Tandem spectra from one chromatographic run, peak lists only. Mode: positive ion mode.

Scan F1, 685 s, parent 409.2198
M/Z  height
123.0422  55
165.0513  20
179.0682  61
179.1045  39
181.0833  19
195.0988  22
221.1162  24
223.0917  26
237.1102  100
251.1235  22
291.1590  18
293.1343  18
295.1526  20
349.1619  23
349.1972  17
351.1783  35
407.2032  39
409.2183  66

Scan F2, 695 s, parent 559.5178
M/Z  height
123.0427  17
137.0568  5
158.9647  4
179.0719  5
181.0835  7
193.0823  7
195.0968  6
197.0782  8
205.0451  4
209.0770  4
211.0960  4
235.1296  5
237.1103  11
251.1250  7
295.1494  4
311.1479  7
557.2921  4
559.5179  100

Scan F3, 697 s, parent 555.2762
M/Z  height
123.0427  88
137.0585  43
181.0835  68
193.0815  35
195.0977  71
197.0796  35
209.0783  46
223.0940  32
226.9506  27
237.1084  100
251.1233  56
255.1171  33
267.1224  27
295.1542  61
325.1679  29
351.1783  34
552.6370  38
553.2900  45

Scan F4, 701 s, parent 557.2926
M/Z  height
123.0410  60
139.0746  27
158.9640  39
177.0923  34
179.0693  33
181.0836  75
193.0839  43
195.1002  38
197.0773  44
209.0789  41
216.9237  25
221.1198  24
223.0937  29
226.9516  34
237.1107  100
295.1510  44
311.1454  38
557.2912  34

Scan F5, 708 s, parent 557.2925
M/Z  height
123.0414  100
137.0585  54
158.9646  49
179.0678  38
181.0837  91
195.1000  63
197.0770  43
209.0788  43
223.0947  43
226.9504  38
237.1094  92
251.1248  41
255.1201  49
295.1502  58
311.1451  49
425.2178  37
555.3127  50
557.3001  44

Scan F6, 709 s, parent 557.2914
M/Z  height
123.0407  68
137.0578  43
158.9630  32
179.0682  25
181.0836  100
193.0837  27
195.0991  47
209.0802  47
223.0937  26
226.9522  33
235.1301  27
237.1102  81
253.1392  27
295.1541  43
311.1477  43
367.2089  30
555.3173  29
557.2879  38

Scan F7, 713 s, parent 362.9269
M/Z  height
90.9772  100
123.0414  11
158.9643  70
193.0819  17
205.0859  11
209.0784  11
226.9509  16
237.1095  22
275.1588  9
291.1216  10
295.1166  28
305.1339  9
305.2081  15
307.1125  11
307.1493  18
361.2002  12
361.2359  13
361.2679  14

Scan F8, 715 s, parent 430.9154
M/Z  height
90.9775  60
123.0413  17
132.9870  10
156.9868  18
158.9638  100
193.0813  8
195.0967  14
197.0783  12
209.0791  25
210.0792  7
226.9541  36
237.1115  7
255.1205  8
295.1442  7
331.1624  7
375.2158  16
429.2601  8
429.3185  15

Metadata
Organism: Rhinoceros unicornis
Instrument: maXis
Study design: Serum metabolomes of three rhinoceros species (black, greater one-horned, southern white) were profiled by untargeted LC-MS/MS. Serum was analysed undigested and after in vitro digestion, with blanks, pools and standards as controls.
Preparation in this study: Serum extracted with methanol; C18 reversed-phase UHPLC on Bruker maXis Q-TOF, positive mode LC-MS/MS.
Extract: methanol
Treatment: digested
Material: serum
Study: SD Zoo - Rhino serum - 2020
Accession: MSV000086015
